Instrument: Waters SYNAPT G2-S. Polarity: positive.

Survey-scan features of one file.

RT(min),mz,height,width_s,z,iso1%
9.88,343.303,2.5e2,4,-,-
9.88,251.168,2.3e2,3,-,-
9.89,213.149,4.7e2,2,-,-
9.89,261.135,2.5e2,6,-,-
9.89,209.118,3.3e2,10,-,-
9.89,351.264,2.6e2,2,-,-
9.90,343.177,3.9e2,5,-,-
9.90,119.087,3.6e2,2,-,-
9.90,351.259,3.3e2,2,-,-
9.90,354.207,3.0e2,3,-,-
9.91,156.045,2.7e2,7,-,-
9.91,199.152,2.4e2,4,-,-
9.91,236.169,2.4e2,3,-,-
9.92,338.347,4.1e2,4,-,-
9.92,289.297,3.2e2,4,-,-
9.92,302.081,2.9e2,2,-,-
9.92,381.194,4.4e2,3,-,-
9.92,306.159,2.7e2,5,-,-
9.93,171.151,5.6e2,3,-,-
9.93,277.183,2.5e2,4,-,-
9.93,133.103,3.1e2,6,-,-
9.93,221.192,2.8e2,5,-,-
9.94,236.173,3.4e2,7,-,-
9.94,189.166,3.3e2,6,-,-
9.94,231.177,4.2e2,5,-,-
9.94,267.199,3.8e2,4,-,-
9.94,245.270,3.7e2,4,-,-
9.94,183.116,3.4e2,2,-,-
9.94,290.186,3.0e2,5,-,-
9.95,295.198,2.7e2,4,-,-
9.95,102.092,4.9e2,3,-,-
9.95,147.118,2.4e2,7,-,-
9.97,175.150,3.1e2,2,-,-
9.98,242.290,3.1e2,2,-,-
9.98,235.172,2.7e2,9,-,-
9.98,263.167,2.4e2,7,-,-
9.99,673.295,3.5e2,3,-,-
9.99,239.167,3.2e2,2,-,-
9.99,237.152,2.4e2,3,-,-
9.99,657.323,4.3e2,3,-,-
9.99,293.114,3.0e2,5,-,-
9.99,308.211,2.8e2,5,-,-
9.99,242.286,2.6e2,2,-,-
9.99,262.117,2.3e2,7,-,-
10.00,214.921,3.3e2,11,-,-
10.00,288.260,3.2e2,3,-,-
10.00,382.187,2.7e2,3,-,-
10.00,195.140,5.1e2,4,-,-
10.00,255.163,3.7e2,5,-,-
10.00,219.061,2.8e2,2,-,-
10.00,181.125,2.4e2,4,-,-
10.00,163.077,2.3e2,3,-,-
10.00,281.179,3.4e2,1,-,-
10.00,341.201,2.6e2,5,-,-
10.00,143.087,2.4e2,2,-,-
10.01,173.082,5.0e2,16,-,-
10.01,141.960,4.1e2,3,-,-
10.01,213.150,4.0e2,4,-,-
10.01,179.067,3.8e2,1,-,-
10.01,281.102,2.3e2,2,-,-
10.02,351.264,4.2e2,3,-,-
10.02,315.219,3.0e2,5,-,-
10.02,193.161,2.7e2,6,-,-
10.02,345.210,3.9e2,3,-,-
10.02,289.146,2.7e2,4,-,-
10.04,558.430,3.4e2,8,-,-
10.04,177.129,3.4e2,3,-,-
10.04,302.084,3.1e2,3,-,-
10.04,381.188,5.4e2,3,1,24
10.04,233.080,3.2e2,8,-,-
10.04,200.239,2.9e2,10,-,-
10.04,297.171,2.5e2,4,-,-
10.04,137.967,3.2e2,2,-,-
10.04,209.156,2.7e2,4,-,-
10.05,284.243,5.1e2,2,-,-
10.05,155.072,2.5e2,4,-,-
10.05,271.267,2.5e2,6,-,-
10.05,180.083,2.4e2,4,-,-
10.05,104.009,3.5e2,2,-,-
10.06,192.162,4.4e2,4,-,-
10.06,267.161,2.5e2,4,-,-
10.06,173.135,2.4e2,2,-,-
10.07,103.956,4.7e2,6,-,-
10.07,491.288,2.9e2,6,-,-
10.07,209.119,2.3e2,8,-,-
10.07,221.155,3.3e2,3,-,-
10.07,344.285,3.0e2,3,-,-
10.07,606.303,2.7e2,6,-,-
10.07,354.216,2.5e2,1,-,-
10.08,219.058,2.6e2,5,-,-
10.08,429.251,2.4e2,5,-,-
10.08,311.167,2.4e2,4,-,-
10.08,95.086,2.3e2,13,-,-
10.08,122.965,2.9e2,4,-,-
10.09,304.288,6.0e2,6,-,-
10.09,287.164,4.8e2,4,-,-
10.09,291.161,3.2e2,9,-,-
10.13,281.105,4.6e2,9,-,-
10.13,264.085,3.5e2,5,-,-
10.13,428.145,2.8e2,6,-,-
10.14,432.246,5.6e2,4,-,-
10.14,460.281,2.9e2,4,-,-
10.15,237.152,4.0e2,6,-,-
10.15,257.180,2.5e2,7,-,-
10.16,219.140,4.9e2,4,-,-
10.17,271.267,3.4e2,1,-,-
10.17,117.961,3.0e2,2,-,-
10.17,388.192,5.7e2,1,-,-
10.17,315.162,3.6e2,3,-,-
10.17,192.142,3.6e2,3,-,-
10.17,507.268,3.4e2,4,-,-
10.17,308.211,2.3e2,10,-,-
10.18,257.176,3.0e2,3,-,-
10.19,84.960,6.0e2,7,-,-
10.19,199.183,2.8e2,2,-,-
10.19,397.276,3.3e2,4,-,-
10.19,284.300,3.3e2,2,-,-
10.20,437.269,5.7e2,2,-,-
10.20,343.212,4.4e2,3,-,-
10.20,265.182,4.2e2,3,-,-
10.20,124.087,3.7e2,3,-,-
10.20,300.192,3.5e2,4,-,-
10.20,179.108,2.9e2,7,-,-
10.20,126.961,2.7e2,8,-,-
10.20,357.182,2.4e2,2,-,-
10.21,279.162,3.6e2,13,-,-
10.21,158.099,2.9e2,3,-,-
10.21,175.151,2.4e2,7,-,-
10.22,453.246,3.7e2,3,-,-
10.22,170.098,2.6e2,3,-,-
10.22,412.152,3.5e2,6,-,-
10.22,325.212,2.4e2,1,-,-
10.22,311.170,2.4e2,2,-,-
10.23,257.121,5.2e2,4,-,-
10.23,194.122,3.4e2,3,-,-
10.23,257.123,6.1e2,3,-,-
10.23,124.967,3.8e2,3,-,-
10.23,323.190,2.8e2,1,-,-
10.24,133.103,4.5e2,2,-,-
10.24,144.984,4.4e2,8,-,-
10.24,236.170,3.6e2,3,-,-
10.24,182.193,4.1e2,4,-,-
10.24,218.158,3.8e2,4,-,-
10.24,293.114,3.0e2,4,-,-
10.24,271.267,3.0e2,13,-,-
10.24,217.164,2.6e2,3,-,-
10.25,257.138,2.7e2,4,-,-
10.25,311.152,3.6e2,5,-,-
10.25,221.156,3.7e2,1,-,-
10.25,396.179,2.8e2,8,-,-
10.25,243.888,2.6e2,1,-,-
10.26,413.146,4.3e2,2,-,-
10.26,627.234,2.5e2,8,-,-
10.26,233.081,4.7e2,4,-,-
10.26,277.183,4.5e2,2,-,-
10.26,72.937,4.4e2,4,-,-
10.26,351.263,5.9e2,6,-,-
10.26,357.176,4.4e2,9,-,-
10.26,397.170,4.3e2,5,-,-
10.26,235.173,3.3e2,5,-,-
10.26,250.183,3.0e2,14,-,-
10.26,267.200,3.0e2,13,-,-
10.26,287.166,2.6e2,3,-,-
10.27,284.301,3.0e2,3,-,-
10.27,341.127,4.8e2,3,-,-
10.27,271.193,4.3e2,7,-,-
10.27,295.196,3.9e2,3,-,-
10.27,413.143,3.1e2,3,-,-
10.27,265.067,3.0e2,2,-,-
10.27,318.259,2.4e2,9,-,-
10.27,243.088,2.6e2,7,-,-
10.27,119.087,2.5e2,10,-,-
10.29,257.141,2.7e2,5,-,-
10.29,171.151,5.8e2,8,-,-
10.29,367.097,3.1e2,4,-,-
10.30,449.155,3.7e2,3,-,-
10.30,295.080,2.6e2,2,-,-
10.30,273.099,2.5e2,6,-,-
10.30,93.034,3.9e2,5,-,-
10.30,307.057,3.3e2,4,-,-
10.30,237.152,2.5e2,5,-,-
10.31,351.127,2.6e2,5,-,-
10.31,225.151,2.6e2,7,-,-
10.32,281.105,6.2e2,9,-,-
10.32,124.088,4.1e2,16,-,-
10.35,137.989,5.7e2,11,-,-
10.35,184.888,4.8e2,4,-,-
10.35,118.066,4.3e2,5,-,-
10.35,182.964,3.2e2,8,-,-
10.35,295.093,2.4e2,6,-,-
10.36,171.140,5.7e2,9,-,-
10.36,243.889,2.4e2,5,-,-
10.36,312.331,3.4e2,1,-,-
10.36,243.086,2.6e2,3,-,-
10.36,413.273,3.8e2,8,-,-
10.36,463.108,3.4e2,5,-,-
10.37,365.208,4.8e2,4,-,-
10.37,194.121,4.6e2,6,-,-
10.37,291.200,3.2e2,1,-,-
10.37,183.116,2.5e2,4,-,-
10.37,243.091,3.0e2,3,-,-
10.37,357.180,2.3e2,4,-,-
10.37,295.201,3.1e2,1,-,-
10.37,179.068,3.0e2,2,-,-
10.38,299.188,6.1e2,5,-,-
10.38,228.273,5.1e2,8,-,-
10.38,218.159,4.2e2,11,-,-
10.38,279.166,2.6e2,4,-,-
10.38,213.892,2.6e2,12,-,-
10.38,231.178,4.6e2,1,-,-
10.38,177.130,2.6e2,9,-,-
10.38,243.087,2.4e2,3,-,-
10.39,137.990,5.5e2,4,-,-
10.39,273.170,4.5e2,9,-,-
10.39,213.150,3.7e2,11,-,-
10.39,135.082,3.3e2,4,-,-
10.39,447.132,2.8e2,1,-,-
10.39,787.293,2.5e2,4,-,-
10.39,397.173,3.6e2,2,-,-
10.39,231.140,2.3e2,11,-,-
10.40,209.062,3.2e2,4,-,-
10.40,171.122,2.8e2,7,-,-
10.41,364.970,2.8e2,3,-,-
10.41,478.181,2.6e2,3,-,-
10.41,199.183,2.4e2,5,-,-
10.42,419.181,5.5e2,5,-,-
10.42,558.394,4.0e2,2,-,-
10.42,602.423,3.3e2,4,-,-
10.42,351.998,3.2e2,4,-,-
10.42,318.306,3.1e2,4,-,-
10.42,174.130,2.8e2,5,-,-
10.42,420.185,2.5e2,7,-,-
10.43,414.223,5.1e2,4,-,-
10.43,351.994,3.9e2,7,-,-
10.43,421.323,4.1e2,3,-,-
10.43,449.359,3.9e2,2,-,-
10.43,163.041,3.7e2,5,-,-
10.43,764.365,3.1e2,6,-,-
10.43,352.258,2.8e2,4,-,-
10.43,339.163,2.6e2,4,-,-
10.44,514.369,4.9e2,3,-,-
10.44,616.473,2.7e2,5,-,-
10.44,254.998,2.7e2,7,-,-
10.44,635.183,5.7e2,5,1,28
10.44,289.181,5.1e2,4,-,-
10.44,449.351,3.6e2,3,-,-
10.44,236.171,3.5e2,5,-,-
10.44,403.204,2.8e2,5,-,-
10.45,477.179,4.7e2,6,-,-
10.45,366.968,3.6e2,4,-,-
10.45,635.191,3.2e2,3,1,50
10.45,237.189,3.2e2,7,-,-
10.45,470.342,2.3e2,3,-,-
10.45,163.150,2.3e2,7,-,-
10.45,295.197,3.5e2,6,-,-
10.45,200.147,3.3e2,4,-,-
10.46,173.083,5.9e2,2,-,-
10.46,317.140,5.0e2,4,-,-
10.46,619.209,4.1e2,3,-,-
10.46,179.109,3.9e2,2,-,-
10.46,209.157,3.8e2,11,-,-
10.46,729.325,3.7e2,3,-,-
10.46,317.054,3.2e2,4,-,-
10.46,381.187,3.1e2,3,-,-
10.46,338.237,2.9e2,2,-,-
10.46,307.136,2.4e2,3,-,-
10.46,217.106,4.8e2,3,-,-
10.46,623.906,3.6e2,3,-,-
10.46,277.183,3.6e2,6,-,-
10.46,241.886,3.4e2,2,-,-
10.46,221.155,2.8e2,8,-,-
10.47,115.965,4.5e2,4,-,-
10.47,289.183,3.9e2,2,-,-
10.47,265.182,3.8e2,1,-,-
10.47,219.177,3.5e2,3,-,-
10.47,645.911,6.2e2,4,-,-
10.47,593.373,2.7e2,2,-,-
10.47,250.180,2.5e2,3,-,-
10.48,373.193,3.6e2,4,-,-
10.48,217.126,2.5e2,7,-,-
10.49,217.108,4.9e2,3,-,-
10.49,785.302,3.5e2,3,-,-
10.49,177.129,3.0e2,7,-,-
10.49,579.869,4.6e2,4,-,-
10.49,397.167,3.4e2,8,-,-
10.49,532.226,2.6e2,4,-,-
10.49,284.239,2.4e2,2,-,-
10.50,199.183,4.2e2,3,-,-
10.50,623.891,2.8e2,3,-,-
10.50,535.846,4.8e2,4,2,47
10.50,133.066,4.4e2,2,-,-
10.50,303.162,3.4e2,4,-,-
10.50,395.173,2.4e2,3,-,-
10.51,173.081,3.4e2,7,-,-
10.51,137.966,5.0e2,2,-,-
10.51,345.209,4.6e2,4,-,-
10.51,361.184,4.5e2,3,-,-
10.51,513.334,3.2e2,3,-,-
10.51,223.172,2.4e2,10,-,-
10.51,195.140,2.6e2,3,-,-
10.51,171.140,2.6e2,3,-,-
10.51,174.150,2.4e2,9,-,-
10.52,645.912,5.4e2,2,-,-
10.52,273.173,4.5e2,3,-,-
10.52,769.321,4.3e2,2,-,-
10.52,602.391,3.0e2,8,-,-
10.52,305.216,3.0e2,3,-,-
10.52,645.422,2.7e2,3,-,-
10.52,271.268,2.6e2,3,-,-
10.53,196.062,3.0e2,2,-,-
10.53,689.433,5.0e2,2,-,-
10.53,161.098,4.2e2,3,-,-
10.53,250.182,3.7e2,2,-,-
10.53,214.920,3.1e2,3,-,-
10.53,293.215,3.0e2,4,-,-
10.53,200.147,2.9e2,3,-,-
10.53,371.191,2.7e2,4,-,-
10.53,131.086,2.5e2,2,-,-
10.54,192.162,5.5e2,2,-,-
10.54,141.960,3.5e2,7,-,-
10.54,352.259,3.4e2,5,-,-
10.54,99.969,2.7e2,1,-,-
10.54,121.103,2.6e2,7,-,-
10.54,271.195,2.4e2,4,-,-
10.54,233.077,3.6e2,6,-,-
10.54,177.094,2.6e2,1,-,-
10.54,179.066,2.4e2,16,-,-
10.54,411.150,2.3e2,2,-,-
10.55,102.001,4.6e2,1,-,-
10.55,755.218,4.3e2,5,1,37
10.55,647.893,4.0e2,1,2,71
10.55,302.083,2.7e2,9,-,-
10.55,601.881,5.5e2,2,-,-
10.55,553.193,5.5e2,3,-,-
10.55,537.221,4.5e2,4,-,-
10.55,243.890,2.8e2,4,-,-
10.55,279.161,2.8e2,6,-,-
10.55,689.443,2.6e2,6,2,115
10.56,397.172,4.9e2,3,-,-
10.56,171.151,4.4e2,4,-,-
10.56,413.143,3.2e2,5,-,-
10.57,102.002,5.9e2,4,-,-
10.57,293.178,4.4e2,8,-,-
10.57,624.405,4.3e2,6,-,-
10.57,785.296,3.9e2,5,-,-
10.57,325.214,3.7e2,5,-,-
10.60,278.102,4.7e2,4,-,-
10.60,349.110,4.6e2,6,-,-
10.60,343.077,3.0e2,5,-,-
10.60,284.241,4.2e2,11,-,-
10.60,200.148,3.7e2,2,-,-
10.60,570.856,2.5e2,8,-,-
10.61,149.026,4.9e2,5,-,-
10.61,379.225,3.2e2,2,-,-
10.61,548.844,3.0e2,3,2,74
10.61,559.834,2.4e2,2,-,-
10.61,365.085,4.9e2,4,-,-
10.61,365.209,3.6e2,13,-,-
10.61,502.252,3.6e2,3,-,-
10.61,263.166,3.2e2,4,-,-
10.61,81.070,2.5e2,3,-,-
10.62,316.326,2.8e2,5,-,-
10.62,236.169,2.5e2,4,-,-
10.62,330.238,5.1e2,3,-,-
10.62,526.832,3.9e2,6,-,-
10.62,327.235,3.4e2,7,-,-
10.62,491.818,3.1e2,3,-,-
10.63,357.176,5.7e2,8,-,-
10.63,316.289,5.3e2,4,-,-
10.63,513.833,5.0e2,4,-,-
10.63,504.815,4.9e2,3,-,-
10.63,535.844,4.6e2,3,-,-
10.63,243.887,3.5e2,14,-,-
10.63,482.806,3.4e2,2,-,-
10.63,469.303,3.2e2,5,-,-
10.63,156.892,2.8e2,17,-,-
10.63,181.124,3.9e2,2,-,-
10.63,218.158,3.3e2,2,-,-
10.64,138.974,2.8e2,6,-,-
10.64,491.317,4.7e2,4,-,-
10.64,219.177,2.5e2,11,-,-
10.64,483.305,2.5e2,2,-,-
10.65,189.166,6.0e2,2,-,-
10.65,307.254,2.5e2,5,-,-
10.66,194.120,6.1e2,4,-,-
10.66,507.211,4.3e2,3,-,-
10.66,200.148,3.3e2,13,-,-
10.66,182.193,5.1e2,7,-,-
10.66,453.175,5.1e2,4,1,37
10.66,105.070,3.4e2,5,-,-
10.66,447.287,3.3e2,2,-,-
10.67,413.273,4.4e2,5,-,-
10.67,255.236,4.1e2,4,-,-
10.67,303.126,3.3e2,3,-,-
10.67,229.145,4.7e2,9,-,-
10.67,315.125,3.2e2,4,-,-
10.67,285.100,2.9e2,8,-,-
10.67,411.150,2.7e2,7,-,-
10.67,307.195,2.5e2,3,-,-
10.68,269.271,3.8e2,4,-,-
